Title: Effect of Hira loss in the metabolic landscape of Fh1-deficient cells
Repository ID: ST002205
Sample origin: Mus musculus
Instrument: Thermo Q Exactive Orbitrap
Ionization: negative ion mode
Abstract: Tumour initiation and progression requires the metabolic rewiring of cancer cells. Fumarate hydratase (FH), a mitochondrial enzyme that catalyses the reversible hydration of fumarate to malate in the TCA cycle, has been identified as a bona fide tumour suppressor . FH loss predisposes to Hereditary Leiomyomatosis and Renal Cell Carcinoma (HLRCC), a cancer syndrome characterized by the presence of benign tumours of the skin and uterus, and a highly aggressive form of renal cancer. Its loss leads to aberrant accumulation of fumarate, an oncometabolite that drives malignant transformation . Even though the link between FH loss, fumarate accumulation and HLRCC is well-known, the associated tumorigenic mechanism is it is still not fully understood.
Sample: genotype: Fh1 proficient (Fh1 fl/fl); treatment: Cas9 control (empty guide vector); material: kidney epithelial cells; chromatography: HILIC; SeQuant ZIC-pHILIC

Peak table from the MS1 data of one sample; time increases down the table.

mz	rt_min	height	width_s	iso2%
227.961	4.04	5.9e5	12	-
128.074	4.04	5.9e5	8	-
128.045	4.04	3.5e5	9	-
128.052	4.04	2.8e5	10	-
128.018	4.04	2.6e5	6	-
141.075	4.04	1.4e5	13	-
379.979	4.06	2.9e5	15	-
303.998	4.06	2.7e5	20	-
297.010	4.06	1.2e5	10	-
361.968	4.06	8.9e4	14	-
126.905	4.07	1.1e6	9	-
128.043	4.07	4.6e5	14	-
82.030	4.07	1.9e5	28	-
241.218	4.07	1.0e5	8	-
641.173	4.07	9.4e4	13	-
80.917	4.09	2.5e5	15	-
340.128	4.09	2.4e5	20	-
215.838	4.09	1.2e5	8	-
328.976	4.09	9.0e4	6	-
327.997	4.09	9.0e4	10	-
362.715	4.09	8.7e4	7	-
140.987	4.11	2.5e5	13	-
314.728	4.11	1.9e5	10	-
93.009	4.11	1.1e5	6	-
268.779	4.11	8.7e4	7	-
317.080	4.13	1.9e5	10	-
131.010	4.13	1.1e5	12	-
131.043	4.13	8.8e4	14	-
294.120	4.17	1.3e5	7	-
167.054	4.17	8.9e4	20	-
189.088	4.19	2.2e5	21	-
165.077	4.21	2.2e5	12	-
130.082	4.23	3.6e5	6	-
253.051	4.23	3.4e5	15	-
198.955	4.23	1.1e5	41	-
185.093	4.23	9.8e4	59	-
79.956	4.23	8.8e4	16	-
123.057	4.25	1.5e5	157	-
116.072	4.27	7.4e5	16	-
178.072	4.27	4.4e5	14	-
130.092	4.27	3.8e5	14	-
73.029	4.27	3.8e5	21	-
132.092	4.27	2.8e5	16	-
195.045	4.27	2.5e5	14	-
317.140	4.27	1.2e5	34	-
418.187	4.27	1.0e5	39	-
176.844	4.27	8.9e4	37	-
126.020	4.29	5.2e5	17	-
130.083	4.29	4.8e5	12	-
170.102	4.29	1.7e5	62	-
167.054	4.29	1.1e5	57	-
139.051	4.29	1.0e5	13	-
145.062	4.29	8.7e4	9	-
381.204	4.31	6.5e5	27	-
130.094	4.31	2.3e5	12	-
325.157	4.31	2.1e5	17	-
222.792	4.31	1.9e5	113	-
307.167	4.31	1.5e5	44	-
294.180	4.31	1.4e5	31	-
130.048	4.31	1.4e5	13	-
130.095	4.31	1.3e5	24	-
341.176	4.31	1.1e5	9	-
84.045	4.31	1.1e5	22	-
260.130	4.31	9.9e4	32	-
144.030	4.33	7.8e5	17	25
130.093	4.33	5.9e5	14	-
304.053	4.33	4.0e5	10	-
269.104	4.33	3.3e5	67	-
239.093	4.33	3.0e5	67	-
342.135	4.33	2.8e5	34	-
125.900	4.33	1.7e5	12	-
275.093	4.33	1.5e5	35	-
147.043	4.33	1.3e5	17	-
344.151	4.33	1.2e5	17	-
74.025	4.34	8.3e5	17	-
130.083	4.34	4.0e5	9	-
98.025	4.34	3.5e5	45	-
104.035	4.34	3.4e5	17	-
386.183	4.34	2.8e5	31	-
121.041	4.34	8.7e4	141	-
254.104	4.36	1.9e5	145	-
130.126	4.36	1.4e5	14	-
171.020	4.36	8.8e4	28	-
293.100	4.38	1.4e5	17	-
314.141	4.38	1.3e5	16	-
355.099	4.38	9.7e4	36	-
70.030	4.38	8.9e4	15	-
71.014	4.40	2.4e5	25	-
146.040	4.40	2.1e5	21	-
125.901	4.42	1.2e5	6	-
397.989	4.44	1.3e5	14	-
320.012	4.46	1.1e6	17	-
137.025	4.46	1.8e5	28	-
357.135	4.46	1.3e5	17	-
176.003	4.46	1.2e5	16	-
283.069	4.46	1.1e5	16	-
173.082	4.46	9.8e4	40	-
129.092	4.48	9.0e5	8	-
176.818	4.50	1.3e5	15	-
267.074	4.50	1.3e5	14	-
148.037	4.50	1.2e5	12	-
399.987	4.52	2.7e5	16	-
296.115	4.52	1.9e5	55	-
337.088	4.52	1.6e5	14	-
298.957	4.52	1.2e5	14	-
242.104	4.52	1.1e5	58	-
99.009	4.52	9.9e4	140	-
317.079	4.52	9.7e4	8	-
127.051	4.52	9.6e4	44	-
194.906	4.54	6.7e5	27	-
116.929	4.54	3.6e5	30	-
80.965	4.54	3.3e5	71	-
115.921	4.54	1.8e5	29	-
272.884	4.54	1.3e5	14	-
195.906	4.54	1.2e5	28	-
85.004	4.54	1.0e5	24	-
100.041	4.56	2.2e5	20	-
194.119	4.56	1.6e5	56	-
270.099	4.56	1.1e5	31	-
324.006	4.58	5.0e5	15	-
323.009	4.58	4.6e5	15	-
310.130	4.58	2.7e5	60	-
211.062	4.58	2.1e5	70	-
208.935	4.58	1.9e5	28	-
219.099	4.58	1.7e5	23	-
188.037	4.58	1.5e5	19	-
155.002	4.58	1.2e5	118	-
244.120	4.58	1.2e5	65	-
530.256	4.58	1.1e5	14	-
319.077	4.60	5.4e5	13	10
265.149	4.60	5.3e5	67	-
359.133	4.60	3.3e5	17	-
173.057	4.60	3.0e5	15	-
266.064	4.60	2.4e5	15	-
149.043	4.60	2.0e5	10	-
461.161	4.60	1.9e5	17	-
367.119	4.60	1.9e5	30	-
170.083	4.60	1.6e5	150	-
244.095	4.60	1.6e5	14	-
192.034	4.60	1.5e5	17	-
284.992	4.60	1.4e5	16	-
282.994	4.60	1.4e5	16	-
210.077	4.60	1.3e5	35	-
311.170	4.60	1.3e5	129	-
297.096	4.60	1.2e5	10	-
377.034	4.60	9.5e4	12	-
244.032	4.60	9.4e4	14	-
381.977	4.60	9.0e4	17	-
136.992	4.61	7.4e5	120	-
444.200	4.61	4.8e5	26	-
80.917	4.61	2.6e5	31	-
178.816	4.61	1.7e5	17	-
325.185	4.61	1.5e5	69	-
122.976	4.61	1.2e5	56	-
261.114	4.61	1.0e5	46	-
231.088	4.63	9.2e4	21	-
172.993	4.65	1.6e5	41	-
132.868	4.65	1.0e5	17	-
121.051	4.67	7.9e5	12	-
225.025	4.67	1.4e5	14	-
184.109	4.67	1.0e5	149	-
99.045	4.69	1.1e5	166	-
125.900	4.73	1.0e5	21	-
312.973	4.77	1.6e5	96	-
625.260	4.81	2.0e5	19	-
125.900	4.81	1.5e5	19	-
411.091	4.83	1.3e5	100	-
379.045	4.83	1.1e5	13	-
219.165	4.83	8.7e4	19	-
256.095	4.85	1.3e5	24	-
392.127	4.85	9.5e4	21	-
115.004	4.87	4.4e5	16	-
429.155	4.87	2.6e5	14	-
407.173	4.87	2.1e5	12	-
215.068	4.87	1.1e5	20	-
336.899	4.87	9.6e4	21	-
204.080	4.87	8.6e4	14	-
225.056	4.89	2.0e5	31	-
116.051	4.89	1.6e5	14	-
455.026	4.89	1.2e5	13	-
222.099	4.89	9.0e4	16	-
225.065	4.91	3.1e5	19	-
640.244	4.91	1.9e5	13	-
306.077	4.91	1.6e5	37	-
203.093	4.93	1.2e5	13	-
226.084	4.93	1.1e5	23	-
219.187	4.93	8.8e4	9	-
127.040	4.95	9.1e4	169	-
137.036	4.98	2.0e5	41	-
105.936	4.98	1.7e5	89	-
155.047	4.98	1.1e5	29	-
412.075	4.98	1.1e5	47	-
80.965	5.02	3.0e5	41	-
239.060	5.02	2.8e5	50	-
83.025	5.02	1.1e5	12	-
113.036	5.06	5.5e5	22	-
330.991	5.08	2.9e5	21	-
107.934	5.08	9.2e4	87	-
93.035	5.14	1.1e6	5	-
309.060	5.16	1.4e5	14	-
180.034	5.18	5.0e5	21	-
354.000	5.18	2.2e5	21	-
214.022	5.18	1.4e5	18	-
291.041	5.18	1.0e5	19	-
323.031	5.18	9.2e4	15	-
219.186	5.20	8.8e4	16	-
125.900	5.24	1.1e5	18	-
93.035	5.28	1.1e6	18	-
259.130	5.28	8.0e5	37	-
146.083	5.30	3.5e5	20	-
355.099	5.30	1.3e5	90	-
320.048	5.30	8.9e4	19	-
85.029	5.34	3.5e5	21	-
125.900	5.34	1.1e5	7	-
260.135	5.34	1.0e5	27	-
79.956	5.37	8.6e4	32	-
219.186	5.39	8.8e4	19	-
243.063	5.41	1.0e6	15	-
152.996	5.41	4.3e5	33	-
215.024	5.41	3.2e5	17	-
125.097	5.41	9.6e4	83	-
116.067	5.43	1.3e5	16	-
250.037	5.45	1.3e5	96	-
166.062	5.45	9.6e4	86	-
241.072	5.47	3.6e5	156	-
326.962	5.47	9.2e4	29	-
93.035	5.49	1.1e6	16	-
79.956	5.49	1.0e5	15	-
129.092	5.51	9.5e5	138	-
342.135	5.51	2.4e5	27	-
173.057	5.51	9.3e4	34	-
208.935	5.53	2.1e5	22	-
125.900	5.53	1.5e5	17	-
349.038	5.53	9.3e4	29	-
290.038	5.55	3.5e5	22	-
227.093	5.55	2.4e5	141	-
283.078	5.55	2.4e5	29	-
313.932	5.55	2.3e5	24	-
239.112	5.55	2.2e5	62	-
325.157	5.55	1.8e5	26	-
95.980	5.55	1.8e5	164	-
199.098	5.55	1.2e5	149	-
154.948	5.57	4.4e5	28	-
232.925	5.57	3.3e5	33	-
233.078	5.57	2.9e5	29	-
313.005	5.57	1.1e5	12	-
167.054	5.59	1.1e5	24	-
314.141	5.59	1.1e5	24	-
327.160	5.59	1.0e5	24	-
296.074	5.61	4.3e5	15	-
174.955	5.61	1.5e5	28	-
96.978	5.61	1.1e5	158	-
315.003	5.61	1.0e5	15	-
260.129	5.61	8.9e4	47	-
116.076	5.63	3.2e5	17	-
173.958	5.63	2.5e5	34	-
76.970	5.63	2.4e5	178	-
143.046	5.63	1.7e5	15	-
117.069	5.63	1.5e5	17	-
240.144	5.63	1.4e5	144	-
382.208	5.63	1.4e5	23	-
206.047	5.65	2.6e5	94	-
255.088	5.65	1.1e5	42	-
235.954	5.67	5.0e5	33	-
317.140	5.67	1.3e5	29	-
300.040	5.67	8.7e4	52	-
343.064	5.68	5.0e5	58	-
123.116	5.68	2.8e5	19	-
144.067	5.68	1.6e5	36	-
298.088	5.68	9.6e4	21	-
175.073	5.70	2.9e5	49	-
155.072	5.70	9.4e4	155	-
219.165	5.72	8.7e4	12	-
377.143	5.74	3.4e5	92	-
125.900	5.74	1.2e5	20	-
416.046	5.76	2.1e5	26	-
144.030	5.76	1.9e5	36	-
138.020	5.78	8.4e5	196	-
85.029	5.78	3.5e5	47	-
126.020	5.80	1.1e5	44	-
171.078	5.84	1.7e5	41	-
79.956	5.84	9.2e4	69	-
80.965	5.86	2.9e5	101	-
242.080	5.90	9.7e5	28	-
253.087	5.90	5.2e5	214	-
167.054	5.90	8.9e4	10	-
194.067	5.92	1.4e5	8	-
177.058	5.92	1.2e5	15	-
280.104	5.92	9.5e4	14	-
164.036	5.94	2.1e5	128	-
214.057	5.94	1.5e5	16	-
125.900	5.94	1.1e5	13	-
145.014	5.94	1.0e5	155	-
333.013	5.96	5.0e5	19	-
118.051	5.96	2.9e5	58	-
321.167	5.96	2.8e5	15	-
310.120	5.96	2.2e5	12	-
116.080	5.96	1.8e5	94	-
362.150	5.96	1.4e5	14	-
74.991	5.96	1.4e5	163	-
265.074	5.96	1.1e5	16	-
262.145	5.96	1.1e5	77	-
83.025	5.96	8.8e4	10	-
311.116	5.98	9.8e5	12	-
80.917	5.98	6.4e5	7	-
266.125	5.98	6.3e5	13	9
187.061	5.98	3.9e5	158	-
105.019	5.98	2.5e5	38	-
187.038	5.98	1.3e5	14	-
78.919	6.00	7.7e5	6	-
255.036	6.00	3.3e5	17	-
225.077	6.00	2.4e5	149	-
205.083	6.00	1.6e5	26	-
332.017	6.00	1.3e5	19	-
203.057	6.00	1.1e5	157	-
410.991	6.00	9.5e4	20	-
215.093	6.01	1.5e5	129	-
216.100	6.01	1.5e5	24	-
110.000	6.03	1.1e5	141	-
202.073	6.03	8.8e4	58	-
230.988	6.07	5.9e5	15	-
232.986	6.07	5.6e5	15	-
145.062	6.07	1.1e5	27	-
168.059	6.07	8.9e4	156	-
200.024	6.07	8.9e4	26	-
166.061	6.07	8.6e4	22	-
142.917	6.09	5.8e5	7	-
198.078	6.09	8.8e4	8	-
140.920	6.11	6.7e5	7	-
288.022	6.11	3.4e5	19	-
325.145	6.11	1.4e5	26	-
87.045	6.13	9.7e5	199	-
268.740	6.13	5.5e5	38	-
142.051	6.13	2.7e5	26	-
300.009	6.17	1.1e5	34	-
167.852	6.19	4.4e5	24	-
73.029	6.19	4.0e5	141	-
171.848	6.19	1.8e5	24	-
167.054	6.19	9.0e4	19	-
140.920	6.21	1.0e6	9	-
142.917	6.21	9.9e5	10	-
463.128	6.21	3.6e5	30	-
264.743	6.21	2.6e5	37	-
219.186	6.21	8.8e4	21	-
461.131	6.27	3.3e5	29	-
332.860	6.29	5.8e5	28	-
290.007	6.29	2.3e5	28	-
270.739	6.29	2.2e5	38	-
305.680	6.29	1.6e5	18	-
302.008	6.29	1.1e5	28	-
331.862	6.29	9.9e4	23	-
302.683	6.31	3.1e5	19	-
255.882	6.31	2.5e5	29	-
292.005	6.31	2.1e5	27	-
300.685	6.31	1.0e5	15	-
140.920	6.33	1.1e6	12	-
266.741	6.33	5.7e5	38	-
142.917	6.34	1.1e6	7	-
169.850	6.34	6.1e5	24	-
224.763	6.34	2.8e5	26	-
220.767	6.34	1.6e5	27	-
330.862	6.36	6.5e5	27	-
304.681	6.36	4.5e5	19	-
303.682	6.36	2.8e5	19	-
308.677	6.36	1.6e5	15	-
222.765	6.38	3.6e5	27	-
306.679	6.38	3.1e5	19	-
253.884	6.38	2.7e5	29	-
301.684	6.38	2.2e5	19	-
256.087	6.40	1.2e5	161	-
167.054	6.42	1.0e5	28	-
262.729	6.44	1.2e5	9	-
123.902	6.46	4.0e5	12	-
256.880	6.46	1.8e5	27	-
260.731	6.46	1.5e5	9	-
178.816	6.48	2.9e5	13	-
258.733	6.48	1.8e5	9	-
125.901	6.48	1.6e5	12	-
257.734	6.48	1.1e5	7	-
259.732	6.48	1.0e5	7	-
176.818	6.50	1.7e5	12	-
213.784	6.52	2.2e5	7	-
216.781	6.52	1.6e5	11	-
215.782	6.52	1.5e5	8	-
180.813	6.52	1.4e5	12	-
214.784	6.54	1.9e5	9	-
211.787	6.54	1.2e5	8	-
103.999	6.60	7.3e5	181	-
222.792	6.60	2.6e5	13	-
220.793	6.60	1.9e5	9	-
224.791	6.60	1.6e5	16	-
224.013	6.60	1.4e5	8	-
169.834	6.64	9.9e5	22	-
167.837	6.64	9.1e5	21	-
171.832	6.64	5.6e5	16	-
170.834	6.64	4.0e5	39	-
172.830	6.64	2.3e5	40	-
173.829	6.64	1.8e5	12	-
111.009	6.64	1.1e5	148	-
668.234	6.64	9.3e4	9	-
